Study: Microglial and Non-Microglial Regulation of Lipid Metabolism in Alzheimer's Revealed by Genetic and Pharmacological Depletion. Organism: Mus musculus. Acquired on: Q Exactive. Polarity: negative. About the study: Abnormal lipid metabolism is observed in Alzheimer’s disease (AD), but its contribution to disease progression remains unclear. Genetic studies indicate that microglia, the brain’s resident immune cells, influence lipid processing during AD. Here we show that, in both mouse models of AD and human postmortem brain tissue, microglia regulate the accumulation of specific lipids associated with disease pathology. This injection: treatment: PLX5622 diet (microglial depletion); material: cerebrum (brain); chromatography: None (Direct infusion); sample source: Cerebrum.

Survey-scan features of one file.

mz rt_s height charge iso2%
806.495 215 1.9e4 1 -
774.542 215 1.8e4 - -
908.922 215 1.8e4 - -
938.830 215 1.8e4 - -
875.927 215 1.7e4 1 -
775.546 215 1.6e4 - -
673.392 215 1.6e4 1 33
863.562 215 1.6e4 1 -
748.985 215 1.6e4 2 -
892.928 215 1.6e4 - -
948.838 215 1.6e4 - -
735.476 215 1.6e4 2 -
909.547 215 1.5e4 1 -
756.380 215 1.5e4 1 -
958.919 215 1.5e4 - -
792.934 215 1.5e4 - -
650.401 215 1.5e4 - -
602.318 219 1.0e5 1 7
565.438 219 1.0e5 1 32
832.513 219 1.0e5 1 -
882.528 219 1.0e5 - -
747.517 219 1.0e5 1 -
920.845 219 9.9e4 1 -
786.850 219 9.6e4 1 -
701.512 219 9.5e4 1 -
708.436 219 9.3e4 1 24
748.476 219 9.2e4 2 -
766.538 219 8.4e4 1 9
852.841 219 8.0e4 1 -
744.481 219 7.2e4 1 -
820.853 219 6.7e4 1 -
658.381 219 6.6e4 1 -
761.493 219 6.3e4 2 -
726.371 219 6.2e4 1 -
848.543 219 6.2e4 1 -
738.501 219 5.8e4 2 -
865.501 219 5.4e4 1 -
878.497 219 5.3e4 1 -
559.952 219 5.3e4 - -
592.948 219 5.3e4 - -
642.945 219 5.2e4 - -
904.617 219 5.1e4 1 -
723.496 219 5.0e4 1 59
746.512 219 4.9e4 - -
906.633 219 4.8e4 1 -
816.575 219 4.8e4 1 -
878.602 219 4.7e4 1 -
609.949 219 4.6e4 - -
774.544 219 4.6e4 1 -
735.478 219 4.5e4 2 -
992.923 219 4.5e4 1 -
863.564 219 4.4e4 1 -
909.548 219 4.4e4 1 -
881.517 219 4.3e4 - -
692.941 219 4.3e4 - -
824.544 219 4.2e4 1 -
857.468 219 4.2e4 1 -
724.485 219 4.1e4 2 -
725.938 219 4.1e4 1 -
742.939 219 4.1e4 - -
760.486 219 3.8e4 2 -
573.328 219 3.8e4 1 -
775.934 219 3.7e4 1 -
806.497 219 3.7e4 1 -
747.478 219 3.7e4 2 -
926.932 219 3.5e4 1 -
808.513 219 3.5e4 1 -
659.946 219 3.3e4 - -
727.508 219 3.2e4 2 -
675.941 219 3.1e4 1 -
750.543 219 3.0e4 1 -
720.858 219 3.0e4 - -
827.457 219 3.0e4 1 -
772.485 219 3.0e4 2 -
756.381 219 2.9e4 1 -
732.481 219 2.9e4 1 -
918.833 219 2.8e4 - -
718.466 219 2.8e4 1 -
814.560 219 2.8e4 1 -
948.840 219 2.8e4 1 -
862.606 219 2.7e4 - -
958.920 219 2.7e4 - -
773.532 219 2.7e4 - -
825.932 219 2.6e4 1 -
982.842 219 2.6e4 - -
892.929 219 2.6e4 - -
663.424 219 2.6e4 - -
769.501 219 2.6e4 - -
726.543 219 2.6e4 1 -
908.923 219 2.5e4 1 -
792.935 219 2.5e4 - -
699.496 219 2.5e4 1 -
709.942 219 2.5e4 - -
592.457 219 2.5e4 1 -
806.547 219 2.5e4 - -
938.832 219 2.5e4 - -
625.943 219 2.5e4 - -
650.403 219 2.5e4 1 -
832.548 219 2.4e4 - -
875.928 219 2.4e4 1 -
723.478 219 2.4e4 - -
886.603 219 2.4e4 - -
673.394 219 2.3e4 - -
797.532 219 2.3e4 1 -
576.953 219 2.2e4 - -
567.535 219 2.2e4 - -
887.477 219 2.1e4 1 -
772.528 219 2.1e4 - -
617.356 219 2.1e4 1 -
973.782 219 2.1e4 1 34
749.478 219 2.0e4 - -
804.516 219 2.0e4 1 -
860.590 219 2.0e4 - -
752.848 219 2.0e4 - -
820.512 219 1.9e4 1 -
858.926 219 1.9e4 1 -
794.546 219 1.9e4 1 -
686.856 219 1.9e4 - -
882.849 219 1.9e4 - -
713.493 219 1.9e4 - -
808.930 219 1.9e4 1 -
942.925 219 1.9e4 - -
632.329 219 1.8e4 - -
626.950 219 1.8e4 - -
764.524 219 1.8e4 - -
771.394 219 1.8e4 - -
808.549 219 1.8e4 - -
784.485 219 1.8e4 2 -
688.391 219 1.8e4 - -
565.519 219 1.8e4 - -
925.924 219 1.7e4 - -
759.939 219 1.7e4 1 -
710.469 219 1.7e4 - -
575.946 219 1.7e4 2 -
587.345 219 1.7e4 - -
690.943 219 1.7e4 1 -
741.383 219 1.6e4 - -
759.979 219 1.6e4 - -
758.932 219 1.6e4 - -
722.513 219 1.6e4 - -
854.496 219 1.5e4 1 -
782.496 219 1.5e4 - -
991.917 219 1.5e4 - -
581.514 219 1.5e4 - -
665.440 219 1.5e4 - -
659.549 219 1.5e4 1 -
564.535 219 1.5e4 - -
842.589 219 1.5e4 3 -
975.921 219 1.5e4 - -
614.921 220 1.6e4 - -
766.539 222 1.2e5 1 -
744.482 222 1.0e5 1 -
848.543 222 9.5e4 1 -
820.853 222 9.4e4 1 -
726.371 222 9.0e4 1 -
878.498 222 9.0e4 1 16
592.948 222 8.8e4 - -
761.493 222 8.7e4 2 -
738.502 222 8.3e4 2 -
559.953 222 8.2e4 - -
642.945 222 8.2e4 - -
816.576 222 7.9e4 1 -
609.949 222 7.8e4 - -
736.485 222 7.8e4 2 -
878.603 222 7.7e4 1 -
658.382 222 7.6e4 1 -
904.618 222 7.5e4 - -
746.513 222 7.3e4 - -
865.502 222 7.3e4 1 -
724.485 222 7.3e4 2 -
906.633 222 6.7e4 1 -
863.564 222 6.7e4 1 -
692.942 222 6.7e4 - -
723.497 222 6.7e4 1 76
735.478 222 6.6e4 2 -
774.544 222 6.4e4 1 -
909.549 222 6.3e4 1 -
881.518 222 6.3e4 - -
824.545 222 6.2e4 - -
748.987 222 6.1e4 2 -
573.329 222 5.7e4 1 -
773.493 222 5.7e4 2 -
992.923 222 5.5e4 - -
659.946 222 5.4e4 - -
747.479 222 5.4e4 2 -
725.938 222 5.3e4 - -
742.939 222 5.3e4 - -
775.935 222 5.2e4 1 -
675.942 222 5.1e4 - -
806.497 222 5.1e4 - -
918.833 222 5.0e4 - -
808.513 222 5.0e4 1 -
760.487 222 4.6e4 2 -
727.509 222 4.4e4 2 -
926.932 222 4.2e4 - -
720.859 222 4.1e4 - -
756.382 222 4.0e4 - -
814.561 222 4.0e4 - -
663.424 222 4.0e4 - -
709.943 222 3.9e4 - -
